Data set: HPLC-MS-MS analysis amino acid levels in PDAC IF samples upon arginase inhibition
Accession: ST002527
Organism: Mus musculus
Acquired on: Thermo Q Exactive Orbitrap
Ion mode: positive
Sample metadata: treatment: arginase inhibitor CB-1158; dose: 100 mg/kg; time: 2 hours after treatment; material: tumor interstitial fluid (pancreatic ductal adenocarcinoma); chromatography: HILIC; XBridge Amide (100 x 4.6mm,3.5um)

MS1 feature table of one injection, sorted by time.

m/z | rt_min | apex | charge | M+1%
470.7567 | 5.75 | 5.6e4 | - | -
236.9151 | 5.75 | 5.2e4 | - | -
348.2737 | 5.75 | 4.8e4 | - | -
390.3209 | 5.75 | 4.6e4 | - | -
405.2093 | 5.75 | 4.2e4 | - | -
436.2810 | 5.75 | 3.9e4 | - | -
460.2785 | 5.75 | 3.7e4 | - | -
342.2634 | 5.78 | 6.1e5 | 1 | 26
440.3364 | 5.78 | 5.8e5 | 1 | 26
495.9489 | 5.78 | 1.1e5 | - | -
272.1966 | 5.78 | 6.0e4 | - | -
82.0417 | 5.78 | 5.4e4 | - | -
310.1520 | 5.78 | 4.1e4 | - | -
395.1668 | 5.78 | 3.6e4 | - | -
60.0810 | 5.78 | 3.5e4 | - | -
339.2405 | 5.80 | 2.1e5 | - | -
234.9169 | 5.80 | 1.9e5 | - | -
438.3199 | 5.80 | 1.8e5 | 1 | 23
240.2319 | 5.80 | 1.3e5 | - | -
323.2664 | 5.80 | 8.8e4 | - | -
376.9317 | 5.80 | 6.0e4 | - | -
330.2630 | 5.80 | 5.0e4 | - | -
316.9198 | 5.80 | 4.7e4 | - | -
242.1901 | 5.80 | 4.2e4 | - | -
368.2641 | 5.80 | 3.9e4 | - | -
83.0516 | 5.80 | 3.8e4 | - | -
389.1925 | 5.80 | 3.6e4 | - | -
478.2924 | 5.83 | 8.3e5 | 1 | 28
84.0636 | 5.83 | 6.2e5 | - | -
416.3365 | 5.83 | 3.9e5 | 1 | 26
372.2737 | 5.83 | 1.0e5 | - | -
370.2579 | 5.83 | 9.5e4 | - | -
127.0865 | 5.83 | 8.1e4 | - | -
456.3156 | 5.83 | 7.2e4 | - | -
412.2898 | 5.83 | 6.6e4 | - | -
298.1851 | 5.83 | 5.6e4 | - | -
161.9926 | 5.83 | 5.0e4 | - | -
326.2167 | 5.83 | 4.9e4 | - | -
283.1727 | 5.83 | 4.0e4 | - | -
340.2477 | 5.85 | 4.2e5 | 1 | 22
388.2686 | 5.85 | 3.1e5 | 1 | 23
218.9430 | 5.85 | 3.1e5 | - | -
414.3209 | 5.85 | 2.7e5 | 1 | 30
335.2212 | 5.85 | 2.2e5 | 1 | 19
202.9691 | 5.85 | 1.8e5 | - | -
434.1804 | 5.85 | 1.7e5 | 1 | 21
476.2752 | 5.85 | 1.5e5 | - | -
182.1902 | 5.85 | 1.1e5 | - | -
477.2449 | 5.85 | 1.0e5 | - | -
337.2368 | 5.85 | 8.4e4 | - | -
455.1099 | 5.85 | 7.6e4 | - | -
490.2904 | 5.85 | 7.4e4 | - | -
354.9852 | 5.85 | 5.8e4 | - | -
315.2638 | 5.85 | 5.8e4 | - | -
319.1150 | 5.85 | 5.7e4 | - | -
290.2329 | 5.85 | 5.6e4 | - | -
436.1861 | 5.85 | 5.2e4 | - | -
417.1533 | 5.85 | 4.8e4 | - | -
83.0339 | 5.85 | 4.3e4 | - | -
118.8299 | 5.85 | 4.0e4 | - | -
328.2477 | 5.87 | 5.1e5 | 1 | 20
492.2485 | 5.87 | 1.9e5 | - | -
440.3130 | 5.87 | 1.5e5 | - | -
346.2584 | 5.87 | 8.2e4 | - | -
459.3511 | 5.87 | 8.1e4 | - | -
274.2375 | 5.87 | 6.0e4 | - | -
433.2194 | 5.87 | 5.8e4 | - | -
288.1780 | 5.87 | 5.2e4 | - | -
266.9302 | 5.87 | 4.1e4 | - | -
250.9562 | 5.87 | 4.1e4 | - | -
337.1253 | 5.87 | 3.9e4 | - | -
110.0712 | 5.87 | 3.7e4 | - | -
303.1199 | 5.90 | 4.0e5 | 1 | 12
412.3049 | 5.90 | 2.6e5 | - | -
282.1907 | 5.90 | 2.5e5 | - | -
382.2579 | 5.90 | 2.1e5 | - | -
429.2954 | 5.90 | 1.9e5 | 1 | 19
231.1700 | 5.90 | 1.5e5 | - | -
183.1126 | 5.90 | 9.8e4 | - | -
452.2768 | 5.90 | 9.7e4 | - | -
370.2693 | 5.90 | 9.4e4 | - | -
288.2277 | 5.90 | 9.1e4 | - | -
152.0704 | 5.90 | 5.4e4 | - | -
400.2908 | 5.90 | 4.3e4 | - | -
393.2241 | 5.90 | 4.0e4 | - | -
289.2230 | 5.92 | 7.9e5 | 1 | 9
386.2893 | 5.92 | 5.6e5 | 1 | 20
338.2318 | 5.92 | 4.0e5 | 1 | 18
453.1667 | 5.92 | 3.8e5 | - | -
259.1763 | 5.92 | 3.5e5 | 1 | 10
415.2105 | 5.92 | 2.9e5 | - | -
388.3051 | 5.92 | 2.7e5 | - | -
276.1988 | 5.92 | 2.4e5 | - | -
432.2373 | 5.92 | 2.3e5 | - | -
266.1960 | 5.92 | 1.9e5 | - | -
168.1130 | 5.92 | 1.5e5 | - | -
154.0861 | 5.92 | 1.1e5 | - | -
443.3217 | 5.92 | 1.1e5 | - | -
410.2889 | 5.92 | 8.4e4 | - | -
269.1260 | 5.92 | 7.4e4 | - | -
253.1520 | 5.92 | 6.8e4 | - | -
409.1826 | 5.92 | 6.6e4 | - | -
181.0195 | 5.92 | 6.1e4 | - | -
301.1866 | 5.92 | 5.9e4 | - | -
127.0501 | 5.92 | 5.9e4 | - | -
239.0789 | 5.92 | 5.5e4 | - | -
381.2627 | 5.92 | 4.8e4 | - | -
260.2218 | 5.92 | 4.6e4 | - | -
498.2856 | 5.92 | 4.5e4 | - | -
217.1044 | 5.92 | 4.1e4 | - | -
422.1943 | 5.92 | 4.0e4 | - | -
261.2170 | 5.92 | 3.9e4 | - | -
127.1229 | 5.92 | 3.9e4 | - | -
274.1833 | 5.94 | 8.6e5 | 1 | 15
246.2061 | 5.94 | 5.9e5 | 1 | 13
384.2737 | 5.94 | 4.3e5 | 1 | 19
172.9722 | 5.94 | 3.9e5 | - | -
425.1693 | 5.94 | 3.1e5 | - | -
445.2664 | 5.94 | 2.0e5 | - | -
332.2424 | 5.94 | 2.0e5 | - | -
434.3118 | 5.94 | 1.8e5 | - | -
478.3994 | 5.94 | 1.2e5 | - | -
480.2773 | 5.94 | 1.1e5 | 1 | 30
156.9983 | 5.94 | 1.1e5 | - | -
446.2354 | 5.94 | 6.0e4 | - | -
165.1133 | 5.94 | 5.9e4 | - | -
154.0973 | 5.94 | 4.2e4 | - | -
161.0919 | 5.94 | 4.0e4 | - | -
276.2165 | 5.94 | 3.9e4 | - | -
388.2535 | 5.94 | 3.4e4 | - | -
188.9461 | 5.97 | 3.9e5 | - | -
153.0900 | 5.97 | 3.5e5 | - | -
174.1851 | 5.97 | 1.8e5 | - | -
155.0870 | 5.97 | 1.2e5 | - | -
113.0345 | 5.97 | 7.9e4 | - | -
217.0194 | 5.97 | 7.9e4 | - | -
302.2322 | 5.97 | 6.3e4 | - | -
241.9598 | 5.97 | 5.5e4 | - | -
177.0657 | 5.97 | 5.1e4 | - | -
122.0811 | 5.99 | 6.4e5 | - | -
197.0395 | 5.99 | 6.0e5 | - | -
124.0869 | 5.99 | 5.0e5 | 1 | 6
158.8430 | 5.99 | 4.3e5 | - | -
117.1134 | 5.99 | 4.0e5 | - | -
156.8451 | 5.99 | 3.8e5 | - | -
312.2165 | 5.99 | 2.7e5 | 1 | 25
262.2010 | 5.99 | 2.5e5 | 1 | 15
227.2227 | 5.99 | 2.1e5 | 1 | 17
360.2740 | 5.99 | 1.8e5 | 1 | 19
140.8711 | 5.99 | 1.7e5 | - | -
387.2018 | 5.99 | 1.5e5 | - | -
228.1954 | 5.99 | 1.5e5 | - | -
232.9932 | 5.99 | 1.1e5 | - | -
154.0497 | 5.99 | 1.1e5 | - | -
198.0104 | 5.99 | 8.1e4 | - | -
275.0676 | 5.99 | 7.0e4 | - | -
286.2485 | 5.99 | 6.3e4 | - | -
147.0762 | 5.99 | 6.2e4 | - | -
190.9442 | 5.99 | 6.1e4 | - | -
160.8411 | 5.99 | 5.9e4 | - | -
243.9577 | 5.99 | 5.4e4 | - | -
175.0475 | 5.99 | 4.5e4 | - | -
191.0216 | 5.99 | 4.0e4 | - | -
230.2111 | 5.99 | 3.7e4 | - | -
274.1651 | 5.99 | 3.6e4 | - | -
168.0653 | 6.02 | 4.5e5 | - | -
358.2581 | 6.02 | 4.4e5 | 1 | 19
318.2269 | 6.02 | 3.5e5 | 1 | 17
278.9554 | 6.02 | 2.6e5 | - | -
142.8691 | 6.02 | 1.7e5 | - | -
150.0548 | 6.02 | 9.1e4 | - | -
262.9818 | 6.02 | 8.4e4 | - | -
463.2297 | 6.02 | 6.2e4 | - | -
181.0364 | 6.02 | 5.8e4 | - | -
354.9409 | 6.02 | 4.9e4 | - | -
151.0614 | 6.02 | 4.7e4 | - | -
360.9575 | 6.02 | 4.4e4 | - | -
310.2207 | 6.02 | 4.4e4 | - | -
419.2036 | 6.02 | 4.2e4 | - | -
241.0928 | 6.02 | 4.0e4 | - | -
209.1143 | 6.02 | 3.9e4 | - | -
369.1070 | 6.04 | 2.8e5 | 1 | 13
214.1588 | 6.04 | 2.7e5 | - | -
325.1180 | 6.04 | 3.8e4 | - | -
287.1250 | 6.06 | 4.5e5 | 1 | 11
353.1330 | 6.06 | 1.2e5 | - | -
200.1643 | 6.06 | 1.0e5 | - | -
367.1047 | 6.06 | 1.0e5 | - | -
181.0201 | 6.06 | 8.0e4 | - | -
245.0993 | 6.06 | 6.1e4 | - | -
326.1722 | 6.06 | 3.4e4 | - | -
468.2563 | 6.09 | 3.5e5 | 2 | 60
248.1679 | 6.09 | 3.3e5 | - | -
206.0772 | 6.09 | 3.3e5 | - | -
299.1385 | 6.09 | 3.2e5 | 1 | 24
329.1489 | 6.09 | 2.7e5 | - | -
487.2347 | 6.09 | 1.8e5 | 2 | 39
336.2159 | 6.09 | 1.5e5 | 1 | 18
479.2473 | 6.09 | 1.5e5 | - | -
486.8148 | 6.09 | 1.4e5 | - | -
460.2719 | 6.09 | 1.1e5 | 2 | 51
300.2164 | 6.09 | 1.1e5 | - | -
402.2144 | 6.09 | 1.0e5 | - | -
325.0805 | 6.09 | 8.5e4 | - | -
424.2269 | 6.09 | 8.3e4 | - | -
200.0418 | 6.09 | 6.8e4 | - | -
256.1176 | 6.09 | 6.5e4 | - | -
261.0732 | 6.09 | 6.2e4 | - | -
481.1599 | 6.09 | 5.4e4 | - | -
208.0747 | 6.09 | 5.3e4 | - | -
169.0688 | 6.09 | 4.3e4 | - | -
139.0500 | 6.09 | 3.7e4 | - | -
457.7939 | 6.11 | 6.6e5 | 2 | 58
490.2704 | 6.11 | 6.3e5 | 2 | 46
389.2039 | 6.11 | 2.5e5 | - | -
482.2845 | 6.11 | 1.2e5 | - | -
89.0570 | 6.11 | 8.8e4 | - | -
356.2421 | 6.11 | 8.7e4 | - | -
498.2230 | 6.11 | 7.1e4 | - | -
491.1467 | 6.11 | 6.6e4 | - | -
387.1795 | 6.11 | 6.2e4 | - | -
251.0771 | 6.11 | 5.9e4 | - | -
216.1591 | 6.11 | 5.5e4 | - | -
337.1417 | 6.11 | 5.5e4 | - | -
184.0619 | 6.11 | 4.2e4 | - | -
143.0814 | 6.11 | 3.8e4 | - | -
335.2211 | 6.13 | 5.1e5 | 1 | 23
116.7935 | 6.13 | 3.1e5 | - | -
243.0979 | 6.13 | 2.2e5 | - | -
472.7984 | 6.13 | 1.8e5 | 2 | 59
494.8106 | 6.13 | 1.7e5 | 2 | 34
101.0953 | 6.13 | 1.6e5 | - | -
124.9996 | 6.13 | 1.3e5 | - | -
323.0650 | 6.13 | 1.2e5 | - | -
121.0502 | 6.13 | 7.5e4 | - | -
117.0444 | 6.13 | 6.4e4 | - | -
140.0116 | 6.13 | 5.6e4 | - | -
101.0925 | 6.13 | 5.1e4 | - | -
323.0392 | 6.13 | 4.8e4 | - | -
245.0423 | 6.13 | 4.2e4 | - | -
332.2424 | 6.16 | 7.0e5 | 1 | 23
418.1753 | 6.16 | 2.9e5 | 1 | 38
393.2244 | 6.16 | 2.7e5 | 1 | 30
240.0652 | 6.16 | 2.5e5 | - | -
420.1918 | 6.16 | 2.3e5 | 1 | 33
477.2331 | 6.16 | 2.3e5 | - | -
429.2947 | 6.16 | 2.1e5 | - | -
471.9177 | 6.16 | 1.8e5 | - | -
462.5112 | 6.16 | 1.8e5 | - | -
317.2102 | 6.16 | 1.6e5 | - | -
483.2613 | 6.16 | 1.3e5 | - | -
240.0274 | 6.16 | 1.0e5 | - | -
224.0875 | 6.16 | 9.0e4 | - | -
304.2113 | 6.16 | 7.7e4 | - | -
411.1180 | 6.16 | 7.3e4 | - | -
394.2881 | 6.16 | 6.6e4 | - | -
446.2399 | 6.16 | 4.9e4 | - | -
96.0555 | 6.16 | 4.0e4 | - | -
157.9742 | 6.16 | 3.9e4 | - | -
214.9626 | 6.16 | 3.8e4 | - | -
223.0521 | 6.16 | 3.7e4 | - | -
204.0156 | 6.16 | 3.7e4 | - | -
145.0970 | 6.18 | 7.8e5 | 1 | 7
128.0704 | 6.18 | 7.4e5 | 1 | 5
315.1334 | 6.18 | 4.7e5 | - | -
476.2278 | 6.18 | 3.8e5 | - | -
150.0581 | 6.18 | 3.6e5 | - | -
61.0399 | 6.18 | 1.8e5 | - | -
423.1530 | 6.18 | 1.5e5 | - | -
111.0439 | 6.18 | 9.7e4 | - | -
172.0399 | 6.18 | 9.7e4 | - | -
139.1228 | 6.18 | 8.6e4 | - | -
274.2010 | 6.18 | 8.1e4 | - | -
440.1803 | 6.18 | 8.0e4 | - | -
458.7818 | 6.18 | 7.0e4 | - | -
480.7949 | 6.18 | 6.6e4 | - | -
263.0313 | 6.18 | 6.3e4 | - | -
157.0970 | 6.18 | 5.4e4 | - | -
242.0229 | 6.18 | 4.4e4 | - | -
189.0178 | 6.18 | 4.0e4 | - | -
217.0493 | 6.18 | 3.6e4 | - | -
456.1315 | 6.21 | 3.9e5 | 1 | 33
141.1384 | 6.21 | 2.7e5 | - | -
316.2337 | 6.21 | 1.7e5 | - | -
333.1439 | 6.21 | 1.6e5 | - | -
339.0169 | 6.21 | 1.6e5 | - | -
188.0139 | 6.21 | 1.5e5 | - | -
429.3176 | 6.21 | 1.4e5 | - | -
410.3374 | 6.21 | 1.3e5 | - | -
208.1113 | 6.21 | 9.4e4 | - | -
440.1575 | 6.21 | 8.8e4 | - | -
226.0476 | 6.21 | 7.8e4 | - | -
393.2466 | 6.21 | 7.2e4 | - | -
172.1523 | 6.21 | 6.7e4 | - | -
409.2198 | 6.21 | 6.6e4 | - | -
200.0043 | 6.21 | 5.5e4 | - | -
301.1176 | 6.21 | 5.2e4 | - | -
197.9603 | 6.21 | 3.9e4 | - | -
181.0149 | 6.21 | 3.6e4 | - | -
241.0254 | 6.21 | 3.5e4 | - | -
185.0509 | 6.23 | 1.6e5 | - | -
180.1592 | 6.23 | 9.2e4 | - | -
296.1367 | 6.23 | 7.3e4 | - | -
414.2141 | 6.23 | 6.6e4 | - | -
280.1628 | 6.23 | 5.3e4 | - | -
330.2267 | 6.23 | 4.9e4 | - | -
247.1075 | 6.23 | 4.4e4 | - | -
426.3207 | 6.25 | 7.1e5 | 1 | 25
241.0111 | 6.25 | 1.3e5 | - | -
232.9399 | 6.25 | 6.6e4 | - | -
142.1588 | 6.25 | 5.3e4 | - | -
418.2111 | 6.25 | 3.6e4 | - | -
184.0565 | 6.28 | 7.2e5 | - | -
154.0973 | 6.28 | 3.9e5 | - | -
380.2552 | 6.28 | 3.6e5 | 1 | 18
478.1962 | 6.28 | 2.8e5 | 1 | 31
217.0161 | 6.28 | 1.6e5 | - | -
319.1632 | 6.28 | 1.5e5 | - | -
382.2708 | 6.28 | 1.1e5 | - | -
140.0817 | 6.28 | 8.3e4 | - | -
170.0922 | 6.28 | 8.2e4 | - | -
288.1776 | 6.28 | 7.8e4 | - | -
394.3417 | 6.28 | 6.2e4 | - | -
301.1041 | 6.28 | 4.8e4 | - | -
249.9220 | 6.28 | 4.8e4 | - | -
177.0181 | 6.28 | 3.9e4 | - | -
143.0296 | 6.28 | 3.5e4 | - | -
111.0391 | 6.28 | 3.4e4 | - | -
121.0395 | 6.30 | 9.0e5 | - | -
111.5366 | 6.30 | 7.3e5 | - | -
95.0603 | 6.30 | 6.8e5 | - | -
159.0073 | 6.30 | 4.9e5 | - | -
130.5425 | 6.30 | 3.9e5 | - | -
170.1286 | 6.30 | 3.4e5 | 1 | 9
163.1326 | 6.30 | 3.2e5 | 1 | 9
236.0218 | 6.30 | 2.8e5 | - | -
139.0177 | 6.30 | 2.0e5 | - | -
109.5316 | 6.30 | 1.9e5 | - | -
181.0390 | 6.30 | 1.5e5 | - | -
194.9954 | 6.30 | 1.3e5 | - | -
184.1805 | 6.30 | 1.2e5 | - | -
132.0499 | 6.30 | 1.2e5 | - | -
154.2151 | 6.30 | 1.1e5 | - | -
239.0501 | 6.30 | 1.1e5 | - | -
100.5262 | 6.30 | 1.1e5 | - | -
255.0277 | 6.30 | 9.7e4 | - | -
238.0188 | 6.30 | 9.6e4 | - | -
186.0540 | 6.30 | 9.3e4 | - | -
216.2200 | 6.30 | 9.1e4 | - | -
277.1043 | 6.30 | 8.8e4 | - | -
100.0286 | 6.30 | 8.2e4 | - | -
192.2308 | 6.30 | 8.1e4 | - | -
98.9954 | 6.30 | 8.0e4 | - | -
175.9896 | 6.30 | 7.4e4 | - | -
91.0232 | 6.30 | 6.4e4 | - | -
321.1302 | 6.30 | 6.0e4 | - | -
141.5527 | 6.30 | 5.8e4 | - | -
497.4783 | 6.30 | 5.4e4 | - | -
217.1042 | 6.30 | 5.4e4 | - | -
179.0080 | 6.30 | 5.3e4 | - | -
222.0424 | 6.30 | 5.0e4 | - | -
112.0383 | 6.30 | 5.0e4 | - | -
160.1806 | 6.30 | 4.9e4 | - | -
122.5469 | 6.30 | 4.8e4 | - | -
215.2119 | 6.30 | 4.6e4 | - | -
263.0951 | 6.30 | 4.5e4 | - | -
194.9821 | 6.30 | 4.3e4 | - | -
198.2087 | 6.30 | 4.0e4 | - | -
230.9162 | 6.30 | 4.0e4 | - | -
266.1513 | 6.30 | 3.8e4 | - | -
82.0262 | 6.30 | 3.7e4 | - | -
203.0623 | 6.32 | 7.7e5 | 1 | 12
379.1273 | 6.32 | 7.4e5 | 1 | 11
260.0663 | 6.32 | 4.2e5 | - | -
260.0551 | 6.32 | 3.2e5 | - | -
219.0286 | 6.32 | 3.1e5 | - | -
396.1538 | 6.32 | 2.5e5 | - | -
218.0445 | 6.32 | 2.3e5 | - | -
256.9844 | 6.32 | 1.9e5 | - | -
417.0833 | 6.32 | 1.6e5 | - | -
225.0829 | 6.32 | 1.4e5 | - | -
314.2796 | 6.32 | 1.4e5 | - | -
244.0887 | 6.32 | 1.3e5 | - | -
121.0719 | 6.32 | 1.3e5 | - | -
204.0268 | 6.32 | 1.2e5 | - | -
119.0344 | 6.32 | 1.1e5 | - | -
331.9879 | 6.32 | 8.7e4 | 3 | 75
147.1621 | 6.32 | 8.6e4 | - | -
190.1435 | 6.32 | 8.6e4 | - | -
137.0456 | 6.32 | 8.3e4 | - | -
150.1275 | 6.32 | 6.8e4 | - | -
401.1091 | 6.32 | 6.4e4 | - | -
140.0453 | 6.32 | 6.4e4 | - | -
378.2395 | 6.32 | 6.1e4 | - | -
166.9330 | 6.32 | 5.9e4 | - | -
365.1563 | 6.32 | 5.8e4 | - | -
321.0588 | 6.32 | 5.7e4 | - | -
255.9770 | 6.32 | 5.6e4 | - | -
259.0710 | 6.32 | 5.5e4 | - | -
240.0030 | 6.32 | 5.3e4 | - | -
